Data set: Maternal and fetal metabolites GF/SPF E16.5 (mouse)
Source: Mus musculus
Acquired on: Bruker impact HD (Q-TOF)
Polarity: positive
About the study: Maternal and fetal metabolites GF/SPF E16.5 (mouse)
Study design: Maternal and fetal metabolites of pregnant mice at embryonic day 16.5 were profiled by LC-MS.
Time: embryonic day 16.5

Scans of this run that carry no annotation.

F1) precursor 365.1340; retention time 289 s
104.9977 (10), 136.9738 (8), 148.0807 (5), 153.9473 (10), 163.9925 (9), 190.0903 (12), 204.0842 (10), 247.9349 (12), 257.0190 (8), 270.9064 (7), 281.1492 (14), 293.0025 (10), 295.9724 (8), 303.0338 (6), 303.1328 (10), 319.1088 (11), 326.0485 (7), 340.6837 (9), 340.9118 (8), 363.1775 (9), 363.2066 (8), 363.2960 (9), 365.1344 (100)

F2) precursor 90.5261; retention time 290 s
79.0194 (60), 87.0069 (32), 88.0252 (100)

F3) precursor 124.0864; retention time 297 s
78.0141 (8), 124.0871 (100)

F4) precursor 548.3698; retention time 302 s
86.0982 (5), 104.1067 (16), 121.0100 (10), 125.0036 (5), 184.0705 (46), 185.0731 (5), 208.0020 (5), 221.9984 (6), 234.9066 (8), 259.2426 (6), 325.0237 (6), 330.1218 (6), 335.1295 (5), 365.3081 (11), 367.2985 (5), 395.1753 (5), 404.8062 (6), 412.7765 (5), 413.9893 (6), 423.2364 (5), 426.2057 (5), 451.9914 (5), 460.2015 (5), 467.6548 (6), 491.7866 (5), 492.1034 (5), 517.2677 (6), 526.9689 (8), 526.9948 (8), 530.3709 (8), 545.3424 (6), 545.7928 (5), 546.2783 (7), 546.3373 (8), 546.4291 (5), 548.3750 (100)

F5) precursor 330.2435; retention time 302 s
79.0221 (9), 81.0690 (9), 83.0853 (8), 106.0864 (9), 113.1317 (6), 116.0680 (7), 121.0993 (7), 170.9586 (8), 179.0102 (13), 187.9230 (6), 205.0851 (6), 210.1358 (6), 221.0201 (8), 221.1382 (9), 223.1275 (13), 226.2548 (7), 227.2540 (10), 232.1236 (9), 252.0702 (8), 264.8673 (6), 265.1003 (5), 266.9778 (7), 277.9799 (8), 282.9438 (5), 284.2432 (10), 293.2116 (6), 294.0714 (14), 297.2215 (6), 301.6740 (8), 306.0178 (6), 312.2552 (8), 312.3231 (16), 312.3598 (6), 313.3261 (9), 314.0842 (6), 330.2464 (100)

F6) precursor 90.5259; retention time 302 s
78.9878 (11), 79.0195 (30), 87.0012 (27), 88.0248 (100)

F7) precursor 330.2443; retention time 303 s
81.0667 (5), 85.8928 (3), 87.0279 (5), 88.0729 (5), 109.0984 (3), 110.1002 (4), 116.0517 (3), 117.0682 (4), 134.0770 (3), 135.0016 (4), 146.0407 (6), 170.0992 (5), 184.0688 (3), 203.1779 (4), 227.2552 (4), 230.0438 (3), 233.1556 (3), 241.1951 (3), 262.0393 (3), 267.2352 (5), 276.9054 (4), 284.2390 (24), 285.2346 (4), 287.9583 (6), 292.1837 (3), 295.1892 (3), 310.9187 (4), 312.3184 (10), 313.2134 (9), 313.3381 (3), 314.0865 (4), 328.0038 (4), 328.1552 (3), 328.2660 (3), 328.3275 (8), 330.2466 (100)

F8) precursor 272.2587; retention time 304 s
118.0766 (49), 156.9794 (54), 182.0925 (62), 190.0962 (78), 195.9851 (89), 197.0321 (57), 211.9460 (59), 218.1132 (62), 225.0717 (65), 228.9301 (57), 230.9086 (68), 230.9644 (59), 231.0545 (46), 239.1213 (35), 244.2648 (100), 250.0403 (89), 250.1542 (73), 253.1756 (68), 254.2471 (76), 266.9673 (62)

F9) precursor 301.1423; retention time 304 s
118.9167 (10), 126.0536 (9), 134.0109 (9), 143.1070 (11), 153.1626 (9), 165.1272 (9), 171.1179 (6), 184.9833 (11), 190.9618 (16), 192.9588 (14), 193.9075 (14), 202.9543 (11), 223.9119 (5), 224.0184 (6), 253.9235 (5), 254.2494 (9), 255.2474 (16), 258.2815 (9), 259.1778 (12), 260.0244 (11), 262.9913 (11), 276.9384 (9), 280.0180 (6), 282.2307 (7), 298.2090 (7), 299.2274 (9), 299.2552 (8), 301.1462 (100)

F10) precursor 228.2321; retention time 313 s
85.0588 (4), 90.9750 (9), 116.1086 (5), 125.0312 (7), 131.1274 (6), 140.9945 (3), 159.1661 (8), 165.9683 (5), 180.0363 (7), 186.0271 (6), 186.9330 (5), 188.9041 (5), 203.9946 (8), 210.2198 (3), 219.0760 (7), 228.2305 (100)

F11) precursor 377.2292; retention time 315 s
79.0213 (4), 80.9394 (6), 131.9778 (5), 160.9991 (6), 180.9868 (4), 184.0485 (3), 184.0711 (3), 186.9101 (5), 240.0921 (2), 243.0192 (6), 246.9265 (2), 247.1737 (4), 273.2192 (4), 279.0477 (2), 293.1346 (7), 301.1444 (8), 302.1581 (2), 313.0428 (4), 314.1642 (2), 339.1143 (4), 342.0019 (4), 342.2385 (4), 348.8395 (5), 359.1959 (2), 372.2299 (4), 373.9973 (4), 374.7507 (3), 375.2111 (4), 375.2665 (3), 377.2271 (100)

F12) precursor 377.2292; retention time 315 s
79.0212 (6), 127.0781 (9), 147.0470 (7), 171.0341 (6), 189.0383 (5), 201.9150 (6), 205.9210 (6), 215.2241 (6), 222.9662 (7), 254.0728 (3), 266.0051 (5), 271.0853 (11), 297.0619 (5), 301.1435 (50), 305.1124 (9), 319.1564 (4), 321.2357 (4), 324.1750 (6), 336.2283 (4), 337.8775 (4), 339.2146 (6), 341.1848 (3), 341.2017 (4), 346.1421 (6), 348.0134 (6), 377.2275 (100)

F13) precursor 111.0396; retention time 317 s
77.9989 (24), 87.0042 (100), 88.0035 (11), 96.0091 (80), 97.0288 (13), 97.1352 (8), 98.0145 (9), 98.9460 (15), 99.0136 (20), 99.9457 (8), 106.1127 (11), 108.0203 (30)

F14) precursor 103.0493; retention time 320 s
79.0179 (42), 88.0220 (75), 88.1186 (4), 97.0286 (100)

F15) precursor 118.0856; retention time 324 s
106.5171 (16), 111.0288 (12), 118.0873 (100)

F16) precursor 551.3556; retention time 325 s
104.1061 (3), 142.0631 (2), 145.0632 (2), 162.0531 (2), 181.9230 (3), 184.0718 (13), 195.0023 (2), 196.9298 (2), 207.9987 (7), 256.0011 (2), 258.0290 (1), 321.8701 (2), 341.3004 (5), 342.3150 (2), 343.3105 (2), 350.1242 (2), 395.2749 (1), 443.2536 (2), 460.1081 (2), 461.2210 (2), 461.2579 (11), 462.2616 (5), 488.2902 (2), 489.2856 (3), 506.3707 (2), 524.3661 (4), 525.3788 (2), 526.3635 (2), 527.9957 (1), 530.2853 (2), 531.5103 (2), 534.7986 (2), 548.2992 (15), 548.3569 (9), 549.2975 (7), 551.3555 (100)

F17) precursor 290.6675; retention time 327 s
90.9752 (51), 97.0968 (35), 99.0759 (55), 109.0926 (43), 113.9654 (55), 139.0287 (80), 146.9730 (37), 151.1117 (35), 152.9978 (33), 154.9394 (39), 165.8721 (41), 170.9055 (49), 178.9181 (41), 184.0719 (100), 188.0367 (51), 188.9234 (45), 190.9144 (49), 194.9133 (37), 196.9312 (45), 210.9582 (57), 214.9513 (80), 223.0477 (63), 226.9438 (41), 240.0982 (67), 252.9615 (41), 262.1246 (45), 267.2659 (37), 267.9969 (53), 271.1962 (59), 273.9741 (88), 274.0050 (47), 282.1601 (88), 289.1354 (35)

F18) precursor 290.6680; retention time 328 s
85.1054 (53), 101.0037 (30), 104.1038 (35), 109.0986 (43), 128.0355 (38), 130.0233 (72), 149.0138 (35), 163.0165 (27), 167.0412 (100), 184.0707 (27), 188.9197 (33), 188.9649 (33), 190.9598 (33), 199.9745 (32), 208.9283 (70), 209.1879 (47), 210.8906 (22), 210.9675 (27), 226.9473 (35), 228.9653 (100), 232.9605 (72), 247.9317 (20), 248.9658 (23), 266.9778 (43), 267.2716 (50), 283.1171 (25), 283.7708 (47), 289.1159 (47)

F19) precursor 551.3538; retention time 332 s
105.1003 (5), 123.1212 (5), 126.0121 (4), 136.9306 (4), 184.0742 (14), 226.0354 (5), 268.8687 (4), 285.2835 (5), 287.1555 (5), 299.9319 (4), 308.0951 (7), 327.6944 (8), 341.3116 (13), 377.0595 (5), 391.0716 (4), 443.2548 (9), 461.2594 (15), 462.2720 (9), 469.2197 (4), 475.2211 (4), 479.7740 (4), 489.2902 (6), 489.8111 (6), 506.3723 (5), 508.2693 (5), 509.2521 (5), 510.1429 (5), 523.4061 (7), 526.9906 (11), 531.3897 (5), 539.5057 (6), 546.9352 (5), 548.2917 (66), 548.3556 (17), 549.2853 (14), 551.3544 (100)

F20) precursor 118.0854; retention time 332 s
113.0394 (13), 118.0852 (100)

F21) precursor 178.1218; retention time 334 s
74.9255 (8), 84.9553 (10), 101.0027 (19), 119.0344 (6), 119.0490 (7), 155.9686 (6), 178.1241 (100)

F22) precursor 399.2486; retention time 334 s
83.0868 (5), 119.0852 (4), 125.0019 (6), 132.9384 (6), 137.0452 (6), 197.1069 (3), 226.0485 (6), 235.8032 (8), 241.9933 (4), 249.0628 (3), 254.9907 (4), 292.9057 (2), 313.1389 (6), 321.1788 (4), 321.2104 (3), 323.2439 (6), 330.0626 (4), 335.1833 (4), 342.1832 (6), 357.2333 (4), 358.1711 (3), 366.2127 (4), 375.2085 (3), 380.2690 (4), 397.4030 (4), 399.2484 (100)

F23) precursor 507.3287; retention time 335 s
143.0478 (4), 167.0658 (5), 181.1591 (5), 184.0574 (3), 196.1801 (3), 257.9005 (4), 258.0759 (4), 264.2617 (3), 317.1861 (5), 335.1840 (3), 336.3195 (4), 337.2001 (3), 337.3282 (3), 341.3005 (11), 342.3115 (5), 351.7448 (4), 359.2460 (3), 367.3253 (6), 368.3132 (9), 408.1118 (3), 421.2248 (5), 428.1901 (3), 429.1841 (4), 437.0581 (4), 451.1621 (3), 457.7974 (5), 458.1946 (7), 458.3003 (5), 461.2690 (22), 462.2636 (6), 466.0737 (4), 489.6977 (4), 490.3277 (5), 504.3015 (28), 505.3139 (7), 507.3275 (100)

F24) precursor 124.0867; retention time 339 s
84.9587 (6), 124.0868 (100)

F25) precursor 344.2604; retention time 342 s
79.0197 (7), 86.9862 (8), 103.0375 (7), 106.0877 (9), 109.1016 (9), 118.9184 (8), 151.1537 (6), 157.0221 (10), 165.0937 (10), 173.0919 (5), 173.1297 (5), 185.0773 (6), 193.1561 (8), 196.1111 (10), 197.9940 (9), 235.1457 (8), 250.2222 (7), 252.0801 (6), 255.2066 (9), 262.9669 (7), 263.0426 (11), 270.1079 (7), 285.0148 (10), 298.2558 (6), 299.0044 (10), 299.1295 (7), 299.2562 (7), 302.1179 (5), 315.1619 (10), 328.3477 (6), 329.6653 (11), 333.1659 (5), 336.1858 (5), 342.1971 (8), 342.2724 (6), 344.2636 (100)

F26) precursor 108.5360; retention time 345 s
77.0015 (87), 86.0075 (74), 95.0115 (100)

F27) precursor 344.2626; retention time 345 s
80.9445 (4), 87.0317 (7), 95.0708 (6), 95.0815 (8), 109.1026 (10), 110.9424 (5), 116.0520 (6), 163.0758 (7), 196.0995 (6), 197.1121 (7), 207.0981 (5), 239.9633 (11), 240.2646 (21), 242.9647 (6), 265.1040 (3), 265.1687 (7), 273.8869 (4), 274.2439 (3), 275.7359 (4), 283.2636 (6), 290.8858 (4), 298.2632 (9), 312.0590 (7), 314.0526 (9), 322.2227 (8), 327.2291 (5), 327.2639 (5), 342.2678 (22), 344.2580 (100)

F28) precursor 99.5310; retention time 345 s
77.9980 (17), 79.0103 (21), 87.0049 (100), 88.0215 (26), 90.9474 (18), 95.9944 (49), 96.0092 (69), 97.0092 (20), 97.0286 (29)

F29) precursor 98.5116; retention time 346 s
77.9901 (30), 87.0052 (100), 95.0118 (28), 96.0081 (96)

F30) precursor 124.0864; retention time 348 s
90.9462 (15), 109.0273 (10), 124.0882 (100)

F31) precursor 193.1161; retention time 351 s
98.9754 (15), 107.0526 (25), 111.1202 (20), 133.0742 (25), 133.9645 (19), 134.9767 (11), 135.0427 (100), 141.0199 (21), 141.9695 (18), 149.0104 (34), 151.0943 (19), 152.9469 (13), 162.9237 (31), 164.9845 (16), 167.0200 (32), 170.9716 (18), 186.0798 (22), 193.1193 (59)

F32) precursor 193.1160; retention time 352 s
95.0877 (88), 111.1151 (42), 119.0002 (48), 123.0662 (38), 135.0405 (100), 148.9902 (44), 151.0995 (60), 152.1390 (32), 167.0268 (40), 168.9412 (46)

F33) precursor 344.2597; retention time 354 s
87.0302 (5), 97.0978 (11), 109.0969 (6), 163.0796 (12), 174.9874 (9), 175.0402 (5), 189.0153 (5), 190.0415 (7), 197.1228 (8), 229.1950 (7), 237.2095 (8), 240.2583 (10), 240.2846 (6), 251.0751 (5), 265.2149 (5), 270.1724 (6), 280.0988 (7), 284.9359 (6), 298.2574 (15), 299.2684 (5), 301.1553 (5), 302.1477 (4), 303.8307 (6), 309.1095 (5), 309.2497 (5), 311.1925 (7), 311.2642 (4), 322.3530 (8), 323.1442 (8), 324.1857 (9), 325.2531 (4), 327.2330 (12), 328.8949 (8), 342.2417 (6), 344.2609 (100)

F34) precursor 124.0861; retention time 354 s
79.0555 (10), 82.9418 (8), 91.0270 (7), 99.9498 (10), 100.0310 (12), 101.0319 (9), 124.0862 (100)

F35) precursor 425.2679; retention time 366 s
85.0284 (7), 117.0270 (2), 117.1187 (2), 126.0309 (6), 144.0994 (2), 149.0156 (3), 154.9462 (1), 166.0853 (2), 190.0352 (2), 197.1168 (3), 198.9663 (2), 236.9659 (1), 238.0694 (2), 245.2347 (1), 248.1397 (8), 254.1604 (2), 261.0672 (2), 267.2790 (2), 268.0866 (2), 318.6757 (2), 320.1373 (2), 327.2198 (2), 337.2025 (5), 338.2140 (2), 344.1983 (1), 345.2029 (1), 352.1604 (1), 353.2862 (1), 354.9211 (1), 369.2997 (3), 374.2545 (10), 374.7671 (3), 375.2212 (2), 383.0820 (2), 404.7676 (2), 425.2657 (100)

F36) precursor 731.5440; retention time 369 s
184.0717 (40), 374.2599 (12), 374.7534 (4), 377.2653 (100), 378.2694 (31), 551.4025 (11), 552.8916 (4)

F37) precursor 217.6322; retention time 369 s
109.0999 (12), 112.9912 (15), 124.0802 (7), 131.0004 (5), 132.0036 (9), 132.9552 (8), 133.0031 (19), 134.1027 (15), 149.0112 (81), 157.0935 (6), 159.0097 (8), 167.0214 (35), 175.1463 (9), 197.1212 (96), 206.1242 (100), 215.1325 (17), 216.1006 (34)

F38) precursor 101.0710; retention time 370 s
79.0185 (13), 88.0241 (40), 95.0095 (11), 98.0076 (13), 101.0703 (100)

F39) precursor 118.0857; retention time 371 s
96.5146 (8), 99.9511 (6), 106.5140 (5), 114.5019 (16), 118.0843 (100)

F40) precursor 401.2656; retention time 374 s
111.1179 (2), 130.9791 (1), 131.0809 (1), 137.0439 (3), 145.1055 (2), 157.0512 (1), 159.1239 (2), 167.0327 (1), 184.9680 (2), 194.0643 (1), 223.0516 (1), 230.0920 (3), 269.1111 (1), 281.1699 (1), 299.0139 (1), 311.2342 (2), 314.2803 (1), 319.1904 (1), 321.2100 (1), 329.2546 (1), 330.1776 (1), 331.1599 (1), 337.1926 (1), 347.3407 (1), 361.1884 (3), 361.2174 (1), 363.2471 (1), 382.3810 (1), 393.2260 (1), 398.7516 (3), 398.7864 (1), 399.2007 (2), 399.3123 (12), 401.2654 (100)
